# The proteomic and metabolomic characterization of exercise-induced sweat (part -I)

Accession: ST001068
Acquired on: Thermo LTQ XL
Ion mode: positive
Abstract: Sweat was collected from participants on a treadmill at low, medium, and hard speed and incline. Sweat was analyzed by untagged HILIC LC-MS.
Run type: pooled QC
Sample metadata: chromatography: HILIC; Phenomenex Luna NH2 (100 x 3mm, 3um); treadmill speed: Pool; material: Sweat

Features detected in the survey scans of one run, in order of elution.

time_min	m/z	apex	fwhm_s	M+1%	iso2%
10.82	83.060	1.3e5	1	-	-
10.96	83.060	1.2e5	2	-	-
11.03	83.060	1.3e5	1	-	-
11.50	115.086	1.4e5	1	-	-
12.40	166.087	1.2e5	2	-	-
12.48	73.076	1.4e5	3	-	-
12.61	73.076	1.4e5	1	-	-
12.70	75.100	1.2e5	2	-	-
12.70	105.042	1.1e5	1	-	-
12.77	79.990	1.4e5	3	-	-
12.79	70.065	1.4e5	3	-	-
12.89	79.990	1.2e5	2	-	-
12.92	73.076	1.4e5	3	-	-
12.92	72.080	1.3e5	3	-	-
12.96	122.084	1.1e5	1	-	-
12.99	70.065	1.2e5	2	-	-
13.06	76.039	1.4e5	3	-	-
13.12	75.100	1.4e5	3	-	-
13.13	90.091	1.4e5	1	-	-
13.15	124.086	1.4e5	3	-	-
13.23	87.091	1.1e5	2	-	-
13.28	86.096	1.2e5	1	-	-
13.34	76.039	1.0e5	2	-	-
13.35	102.127	1.4e5	2	-	-
13.37	70.065	1.1e5	3	-	-
13.40	90.091	1.3e5	2	-	-
13.50	87.092	1.2e5	1	-	-
13.52	75.100	1.3e5	6	-	-
13.54	72.081	1.2e5	1	-	-
13.55	83.060	1.2e5	1	-	-
13.56	212.148	1.3e5	2	-	-
13.56	90.091	1.1e5	1	-	-
13.59	86.096	1.2e5	1	-	-
13.61	139.119	1.1e5	1	-	-
13.66	86.096	1.3e5	5	-	-
13.68	87.091	1.3e5	1	-	-
13.71	90.091	1.4e5	2	-	-
13.79	72.080	1.1e5	2	-	-
13.94	70.065	1.0e5	2	-	-
13.94	90.091	1.3e5	2	-	-
13.95	86.096	1.0e5	1	-	-
13.98	90.091	1.3e5	1	-	-
13.99	87.091	1.3e5	1	-	-
14.03	90.091	1.4e5	4	-	-
14.04	105.042	1.2e5	1	-	-
14.11	86.096	1.4e5	3	-	-
14.22	105.042	1.1e5	1	-	-
14.23	87.091	1.2e5	3	-	-
14.24	73.076	1.1e5	3	-	-
14.27	86.096	1.2e5	1	-	-
14.28	105.042	1.2e5	1	-	-
14.30	86.096	1.3e5	2	-	-
14.32	217.103	1.4e5	1	-	-
14.34	86.096	1.1e5	1	-	-
14.35	83.060	1.1e5	5	-	-
14.41	75.100	1.2e5	1	-	-
14.45	90.091	1.2e5	3	-	-
14.49	87.092	9.8e4	1	-	-
14.49	75.100	1.4e5	2	-	-
14.56	186.889	1.4e5	1	-	-
14.60	73.076	1.1e5	2	-	-
14.64	83.060	1.1e5	1	-	-
14.66	73.076	1.4e5	2	-	-
14.71	73.076	1.0e5	3	-	-
14.71	83.060	1.3e5	1	-	-
14.72	86.096	1.2e5	4	-	-
14.74	75.099	1.4e5	2	-	-
14.77	186.892	1.3e5	2	-	-
14.78	217.103	9.9e4	1	-	-
14.84	70.065	1.1e5	1	-	-
14.88	83.060	1.3e5	2	-	-
14.88	76.039	8.5e4	2	-	-
15.00	87.091	8.2e4	1	-	-
15.02	86.096	1.3e5	3	-	-
15.06	86.096	9.5e4	1	-	-
15.10	73.076	1.1e5	3	-	-
15.13	217.104	1.3e5	1	-	-
15.18	83.060	1.3e5	2	-	-
15.18	217.105	1.0e5	1	-	-
15.21	83.060	9.8e4	2	-	-
15.26	86.096	1.2e5	1	-	-
15.27	70.065	8.5e4	3	-	-
15.30	86.096	9.7e4	1	-	-
15.39	186.891	1.4e5	2	-	-
15.54	186.886	1.4e5	1	-	-
15.55	72.080	8.2e4	1	-	-
15.63	195.123	1.3e5	9	-	-
15.79	186.890	1.2e5	2	-	-
15.79	86.096	1.1e5	2	-	-
15.82	73.076	8.7e4	3	-	-
15.83	83.060	1.4e5	3	-	-
15.92	86.096	1.3e5	4	-	-
15.93	83.060	1.1e5	2	-	-
15.94	195.122	1.4e5	13	-	-
15.96	217.105	1.3e5	3	-	-
16.05	83.060	1.0e5	1	-	-
16.08	73.076	9.2e4	2	-	-
16.17	86.096	1.1e5	4	-	-
16.17	87.091	1.0e5	1	-	-
16.21	70.065	8.7e4	1	-	-
16.22	409.149	1.1e5	2	-	-
16.23	124.087	1.4e5	8	-	-
16.27	87.091	8.6e4	2	-	-
16.27	74.060	1.4e5	3	-	-
16.32	83.060	1.1e5	2	-	-
16.37	217.103	1.4e5	2	-	-
16.40	86.096	1.3e5	2	-	-
16.43	86.096	1.1e5	4	-	-
16.45	87.092	8.8e4	1	-	-
16.49	124.087	1.4e5	6	-	-
16.52	195.122	1.3e5	6	-	-
16.52	186.853	1.2e5	1	-	-
16.52	73.076	9.7e4	1	-	-
16.53	186.886	1.3e5	1	-	-
16.55	217.104	1.4e5	3	-	-
16.56	186.876	1.3e5	1	-	-
16.58	86.096	1.1e5	2	-	-
16.59	217.104	1.1e5	1	-	-
16.61	195.123	1.2e5	3	-	-
16.63	87.091	1.2e5	3	-	-
16.68	195.123	1.0e5	2	-	-
16.75	86.096	1.3e5	6	-	-
16.76	87.091	1.1e5	3	-	-
16.82	124.087	1.4e5	11	-	-
16.86	83.060	8.3e4	2	-	-
16.87	195.123	1.2e5	1	-	-
16.87	87.091	8.4e4	1	-	-
16.92	83.060	1.4e5	3	-	-
16.93	86.096	1.1e5	3	-	-
16.94	195.123	1.2e5	3	-	-
16.97	83.060	8.7e4	1	-	-
16.97	186.868	1.4e5	1	-	-
16.98	73.076	1.1e5	2	-	-
16.99	195.122	1.1e5	2	-	-
17.07	74.060	1.2e5	2	-	-
17.09	86.096	1.2e5	7	-	-
17.09	87.091	1.0e5	2	-	-
17.10	124.087	1.3e5	5	-	-
17.18	83.060	1.1e5	2	-	-
17.27	86.096	1.3e5	1	-	-
17.30	124.087	1.3e5	7	-	-
17.31	73.076	1.1e5	2	-	-
17.42	87.091	1.0e5	2	-	-
17.45	195.122	1.4e5	1	-	-
17.48	83.060	1.3e5	4	-	-
17.48	73.076	8.7e4	1	-	-
17.50	195.123	1.2e5	2	-	-
17.55	195.122	1.1e5	2	-	-
17.57	86.096	9.5e4	1	-	-
17.59	73.076	8.9e4	1	-	-
17.61	86.096	1.1e5	1	-	-
17.64	83.060	1.1e5	1	-	-
17.70	86.096	1.2e5	4	-	-
17.72	73.076	9.6e4	2	-	-
17.74	87.091	1.1e5	2	-	-
17.77	124.086	1.3e5	5	-	-
17.78	87.092	1.0e5	3	-	-
17.81	217.104	8.9e4	1	-	-
17.82	86.096	1.0e5	2	-	-
17.84	75.099	1.1e5	2	-	-
17.92	73.076	1.2e5	1	-	-
17.96	186.846	7.8e4	2	-	-
17.99	86.096	8.3e4	2	-	-
18.03	86.096	1.2e5	3	-	-
18.03	87.091	9.0e4	1	-	-
18.05	195.123	1.1e5	2	-	-
18.07	124.086	1.4e5	4	-	-
18.11	87.091	8.7e4	5	-	-
18.14	86.096	8.5e4	3	-	-
18.22	409.152	8.5e4	1	-	-
18.22	217.104	9.5e4	2	-	-
18.22	73.076	1.0e5	1	-	-
18.24	87.092	1.3e5	3	-	-
18.25	195.123	1.2e5	4	-	-
18.32	124.086	1.3e5	8	-	-
18.33	86.096	1.0e5	3	-	-
18.34	217.104	1.2e5	3	-	-
18.35	195.122	1.3e5	4	-	-
18.38	72.080	1.0e5	1	-	-
18.39	186.880	1.4e5	1	-	-
18.41	186.857	1.2e5	2	-	-
18.41	87.091	1.1e5	1	-	-
18.41	195.122	1.2e5	6	-	-
18.52	73.076	9.9e4	2	-	-
18.53	195.123	1.2e5	1	-	-
18.67	86.096	9.3e4	2	-	-
18.70	195.122	9.2e4	1	-	-
18.71	87.091	1.3e5	5	-	-
18.73	195.122	1.3e5	2	-	-
18.74	217.104	1.2e5	2	-	-
18.76	73.076	8.7e4	2	-	-
18.82	90.091	8.5e4	1	-	-
18.85	186.877	1.3e5	2	-	-
18.88	86.096	1.1e5	2	-	-
18.88	73.076	9.0e4	2	-	-
18.91	195.122	1.4e5	6	-	-
18.93	87.091	1.1e5	4	-	-
18.93	124.086	1.2e5	8	-	-
19.00	73.076	9.2e4	1	-	-
19.01	86.096	9.6e4	2	-	-
19.07	124.087	1.4e5	4	-	-
19.08	86.096	1.2e5	1	-	-
19.08	90.055	1.3e5	13	-	-
19.11	195.121	1.4e5	1	-	-
19.17	72.081	1.1e5	1	-	-
19.17	73.076	9.5e4	1	-	-
19.20	186.877	1.4e5	2	-	-
19.23	86.096	8.3e4	1	-	-
19.25	186.871	1.3e5	1	-	-
19.31	87.091	1.1e5	4	-	-
19.34	195.123	9.5e4	1	-	-
19.35	87.091	1.2e5	3	-	-
19.40	72.081	1.0e5	3	-	-
19.44	124.086	1.2e5	2	-	-
19.45	195.123	1.3e5	3	-	-
19.48	186.875	1.4e5	2	-	-
19.48	86.096	1.3e5	3	-	-
19.51	195.122	1.3e5	3	-	-
19.52	73.076	8.3e4	1	-	-
19.54	86.096	9.5e4	1	-	-
19.55	124.086	1.3e5	6	-	-
19.55	87.091	1.3e5	1	-	-
19.55	72.081	8.8e4	1	-	-
19.58	186.856	1.4e5	1	-	-
19.60	195.122	1.0e5	2	-	-
19.63	186.885	1.3e5	3	-	-
19.63	86.096	1.0e5	1	-	-
19.65	124.087	1.4e5	3	-	-
19.65	186.865	1.4e5	2	-	-
19.72	124.087	1.3e5	3	-	-
19.72	195.123	1.2e5	1	-	-
19.73	186.859	1.1e5	2	-	-
19.76	195.123	1.3e5	3	-	-
19.77	87.091	1.2e5	4	-	-
19.80	72.080	1.3e5	4	-	-
19.80	86.096	1.0e5	1	-	-
19.80	124.086	1.3e5	2	-	-
19.86	124.087	1.0e5	1	-	-
19.86	72.081	9.2e4	1	-	-
19.92	90.055	1.2e5	7	-	-
19.93	87.091	1.3e5	2	-	-
19.93	195.122	1.1e5	2	-	-
19.99	195.122	1.1e5	2	-	-
20.00	217.104	1.2e5	1	-	-
20.01	87.091	1.1e5	4	-	-
20.03	90.055	1.4e5	8	-	-
20.10	124.087	1.4e5	11	-	-
20.12	90.054	1.1e5	1	-	-
20.16	186.871	1.4e5	3	-	-
20.16	90.055	1.3e5	4	-	-
20.18	186.856	1.3e5	1	-	-
20.18	124.086	1.4e5	4	-	-
20.23	124.087	1.4e5	3	-	-
20.25	195.123	9.8e4	1	-	-
20.28	72.080	9.2e4	3	-	-
20.30	195.122	1.3e5	2	-	-
20.32	124.086	1.1e5	6	-	-
20.35	83.060	1.2e5	2	-	-
20.37	90.055	1.3e5	12	-	-
20.38	409.153	1.0e5	1	-	-
20.40	217.103	1.2e5	2	-	-
20.41	195.122	1.0e5	3	-	-
20.43	217.104	1.3e5	2	-	-
20.46	124.086	1.3e5	1	-	-
20.49	195.122	1.0e5	2	-	-
20.52	217.103	1.3e5	1	-	-
20.52	73.076	9.3e4	2	-	-
20.57	74.060	1.4e5	6	-	-
20.57	90.055	1.3e5	12	-	-
20.59	75.100	8.5e4	3	-	-
20.65	186.880	1.3e5	1	-	-
20.66	195.123	1.2e5	2	-	-
20.69	217.105	1.3e5	2	-	-
20.70	75.099	8.3e4	2	-	-
20.71	195.123	1.3e5	1	-	-
20.74	195.123	9.5e4	2	-	-
20.76	73.076	9.2e4	1	-	-
20.76	83.060	8.2e4	1	-	-
20.81	195.123	1.2e5	3	-	-
20.82	186.858	1.4e5	1	-	-
20.85	124.087	1.2e5	4	-	-
20.86	217.105	1.4e5	2	-	-
20.90	195.122	1.4e5	3	-	-
20.90	217.104	1.0e5	3	-	-
20.94	83.060	8.3e4	1	-	-
20.98	87.091	1.0e5	3	-	-
20.99	86.096	1.1e5	2	-	-
21.02	73.076	9.4e4	1	-	-
21.03	72.081	9.2e4	1	-	-
21.03	87.091	1.3e5	2	-	-
21.04	90.055	1.3e5	4	-	-
21.06	217.105	1.3e5	5	-	-
21.11	195.122	1.2e5	2	-	-
21.12	186.876	1.3e5	1	-	-
21.14	87.092	1.4e5	7	-	-
21.14	217.104	1.3e5	3	-	-
21.17	195.122	1.1e5	4	-	-
21.18	90.055	1.3e5	6	-	-
21.18	86.096	9.5e4	2	-	-
21.25	86.096	8.4e4	4	-	-
21.29	87.092	1.2e5	2	-	-
21.31	195.123	9.1e4	1	-	-
21.32	90.055	9.4e4	1	-	-
21.33	73.076	9.5e4	4	-	-
21.36	90.055	1.2e5	1	-	-
21.40	124.087	1.1e5	2	-	-
21.41	72.080	1.0e5	1	-	-
21.45	72.081	9.5e4	2	-	-
21.47	87.091	1.0e5	1	-	-
21.48	73.076	9.4e4	2	-	-
